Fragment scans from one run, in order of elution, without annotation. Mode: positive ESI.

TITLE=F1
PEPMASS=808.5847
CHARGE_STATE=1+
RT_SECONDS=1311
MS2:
522.1257 <999> / 526.1061 <586> / 552.3265 <581> / 496.1373 <369> / 504.1553 <367> /
544.2690 <180> / 625.1158 <160> / 528.1344 <144> / 478.3022 <134> / 526.6219 <130>

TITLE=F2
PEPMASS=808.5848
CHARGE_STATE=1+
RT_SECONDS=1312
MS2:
496.1509 <999> / 552.1415 <993> / 526.2438 <777> / 504.0719 <733> / 522.0663 <670> /
478.2010 <409> / 748.1031 <370> / 749.2759 <354> / 625.2500 <237> / 690.9885 <167>

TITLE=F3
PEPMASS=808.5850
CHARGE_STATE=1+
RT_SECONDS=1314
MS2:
496.0334 <999> / 552.1661 <927> / 526.2600 <872> / 504.2748 <829> / 522.1455 <750> /
747.9625 <463> / 478.1805 <411> / 569.9684 <303> / 525.6663 <228> / 625.2075 <227>

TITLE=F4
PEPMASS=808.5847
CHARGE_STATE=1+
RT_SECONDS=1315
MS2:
526.2020 <999> / 552.2055 <875> / 504.1977 <769> / 496.2424 <725> / 478.0324 <667> /
522.2389 <573> / 748.4326 <515> / 747.2454 <315> / 689.8619 <217> / 690.4955 <178>

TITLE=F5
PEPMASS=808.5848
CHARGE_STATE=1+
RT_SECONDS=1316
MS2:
522.0516 <999> / 552.0908 <762> / 526.1475 <563> / 478.2260 <373> / 496.1646 <316> /
625.3094 <244> / 748.2762 <241> / 504.2350 <148> / 543.9583 <126> / 570.2910 <114>

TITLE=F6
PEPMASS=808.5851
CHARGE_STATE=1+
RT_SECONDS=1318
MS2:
552.2532 <999> / 526.1847 <767> / 496.0092 <600> / 522.2054 <574> / 478.2581 <559> /
504.3073 <437> / 748.1881 <237> / 570.1740 <230> / 749.0946 <200> / 543.9932 <131>

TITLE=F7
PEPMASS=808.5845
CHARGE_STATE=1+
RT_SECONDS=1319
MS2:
552.1395 <999> / 526.4061 <826> / 748.1274 <659> / 749.0480 <460> / 495.7843 <351> /
504.3155 <333> / 525.7468 <239> / 522.2725 <230> / 749.5740 <172> / 544.4401 <160>

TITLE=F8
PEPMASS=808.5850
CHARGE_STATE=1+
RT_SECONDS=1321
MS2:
552.1399 <999> / 526.3047 <919> / 504.3216 <358> / 522.3565 <338> / 569.8897 <242> /
478.2184 <234> / 544.0408 <212> / 748.4875 <166> / 749.1525 <154> / 690.1418 <112>

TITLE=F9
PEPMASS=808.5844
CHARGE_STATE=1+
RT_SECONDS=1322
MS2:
496.0968 <999> / 749.1974 <771> / 526.0385 <742> / 552.2020 <679> / 625.4182 <625> /
504.0211 <446> / 522.0677 <367> / 570.1226 <346> / 748.6085 <344> / 544.2845 <249>

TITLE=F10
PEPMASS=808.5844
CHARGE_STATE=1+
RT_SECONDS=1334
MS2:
504.2751 <999> / 749.1686 <891> / 522.0955 <862> / 526.2942 <677> / 624.7167 <363> /
552.2354 <362> / 625.2205 <264> / 525.7887 <202> / 544.1629 <152> / 478.2991 <100>

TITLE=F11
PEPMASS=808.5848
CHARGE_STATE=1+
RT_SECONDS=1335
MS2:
526.1219 <999> / 522.2411 <697> / 749.0785 <425> / 504.3446 <330> / 524.2125 <258> /
552.3128 <203> / 748.0752 <176> / 744.8620 <133> / 478.2685 <121> / 790.4423 <99>

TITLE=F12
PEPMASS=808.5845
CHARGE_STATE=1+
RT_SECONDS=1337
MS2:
749.1061 <999> / 522.1661 <996> / 526.1730 <581> / 504.0490 <511> / 496.1879 <473> /
625.5087 <299> / 720.4260 <231> / 552.2449 <209> / 667.0956 <208> / 506.2516 <194>

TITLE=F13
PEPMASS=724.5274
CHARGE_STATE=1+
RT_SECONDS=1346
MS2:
390.2421 <999> / 364.0675 <206> / 706.5871 <181> / 483.2151 <96> / 312.9167 <52> /
292.3333 <42>

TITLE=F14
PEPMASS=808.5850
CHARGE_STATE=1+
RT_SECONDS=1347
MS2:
526.2509 <999> / 749.2416 <895> / 748.4019 <850> / 524.2053 <739> / 625.3663 <499> /
506.3057 <450> / 552.3412 <366> / 496.2892 <343> / 569.6772 <324> / 504.2700 <319>

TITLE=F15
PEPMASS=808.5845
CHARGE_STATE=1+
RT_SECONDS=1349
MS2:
749.0328 <999> / 523.9884 <584> / 496.1276 <463> / 478.0863 <380> / 748.0192 <378> /
526.3051 <268> / 522.2808 <254> / 551.9019 <187> / 625.4122 <133> / 506.3303 <123>

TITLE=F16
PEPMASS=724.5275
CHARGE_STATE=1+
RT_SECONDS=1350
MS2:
390.2094 <999> / 364.1029 <420> / 706.4039 <167> / 335.1972 <136> / 362.1084 <100> /
292.3125 <97> / 361.3051 <51> / 363.0739 <50> / 583.2369 <46> / 389.0860 <42>

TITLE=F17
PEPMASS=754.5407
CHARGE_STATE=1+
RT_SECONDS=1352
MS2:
613.2827 <999> / 612.7582 <183> / 695.1801 <136> / 339.2197 <42>

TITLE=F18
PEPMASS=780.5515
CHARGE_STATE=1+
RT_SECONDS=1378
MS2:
721.1254 <999> / 639.1561 <889> / 597.1534 <108> / 625.3609 <103> / 554.4998 <51>

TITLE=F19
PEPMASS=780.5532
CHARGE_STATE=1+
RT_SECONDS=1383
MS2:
639.2103 <999> / 721.0720 <784> / 625.3043 <125> / 597.2065 <107>

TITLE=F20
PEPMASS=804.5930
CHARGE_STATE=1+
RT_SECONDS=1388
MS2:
663.1502 <999> / 754.3266 <207> / 605.1431 <202> / 550.3350 <159> / 754.8875 <138> /
663.7068 <125> / 786.4909 <106> / 621.4821 <96> / 745.3226 <63>

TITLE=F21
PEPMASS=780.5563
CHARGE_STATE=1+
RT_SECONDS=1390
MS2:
639.1268 <999> / 721.1267 <314> / 639.6644 <214> / 597.3228 <127> / 625.4036 <96>

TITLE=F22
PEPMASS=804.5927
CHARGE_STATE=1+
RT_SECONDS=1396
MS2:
663.2526 <999> / 550.2747 <167> / 605.1806 <158> / 754.6518 <150> / 635.1826 <79> /
745.0460 <69> / 621.4525 <48> / 494.2760 <46>

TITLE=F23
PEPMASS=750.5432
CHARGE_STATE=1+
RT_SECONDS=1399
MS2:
390.1213 <999> / 361.0515 <143> / 609.1449 <134> / 732.3383 <98> / 292.2758 <81> /
364.0880 <72>

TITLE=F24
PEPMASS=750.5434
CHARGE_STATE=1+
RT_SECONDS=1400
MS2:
390.1039 <999> / 361.0632 <125> / 609.1706 <124> / 732.2568 <118> / 364.0549 <83> /
292.2274 <61>

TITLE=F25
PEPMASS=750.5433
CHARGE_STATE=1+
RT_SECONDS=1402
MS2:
390.0869 <999> / 361.1134 <165> / 364.1210 <151> / 732.1833 <136> / 609.0764 <122> /
292.1781 <89> / 387.0396 <72>

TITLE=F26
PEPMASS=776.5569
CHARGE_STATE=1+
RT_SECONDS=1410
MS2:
390.0836 <999> / 635.1541 <442> / 387.1128 <276> / 577.2383 <122> / 758.2214 <114> /
391.0263 <107> / 292.1664 <92> / 388.0688 <67>

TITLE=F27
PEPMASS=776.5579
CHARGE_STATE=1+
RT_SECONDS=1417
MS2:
390.1169 <999> / 387.1380 <282> / 635.1721 <245> / 292.1829 <96> / 758.1372 <79>

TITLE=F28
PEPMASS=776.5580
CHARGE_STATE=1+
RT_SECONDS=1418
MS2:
390.0939 <999> / 387.1226 <271> / 635.1444 <220> / 292.1933 <100> / 758.2286 <93>

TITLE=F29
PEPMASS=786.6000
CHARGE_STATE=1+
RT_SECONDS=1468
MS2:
504.1552 <999> / 522.1251 <607> / 603.3544 <111> / 550.3005 <59> / 710.6604 <54>

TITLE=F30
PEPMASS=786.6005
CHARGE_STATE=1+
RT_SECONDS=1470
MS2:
504.1045 <999> / 522.1383 <923> / 603.2899 <104> / 476.1805 <79> / 601.2480 <53> /
503.0875 <53>

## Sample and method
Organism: Homo sapiens
Preparation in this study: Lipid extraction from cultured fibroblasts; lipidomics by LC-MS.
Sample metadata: material: fibroblast cells; treatment: human cytomegalovirus infection
Dataset: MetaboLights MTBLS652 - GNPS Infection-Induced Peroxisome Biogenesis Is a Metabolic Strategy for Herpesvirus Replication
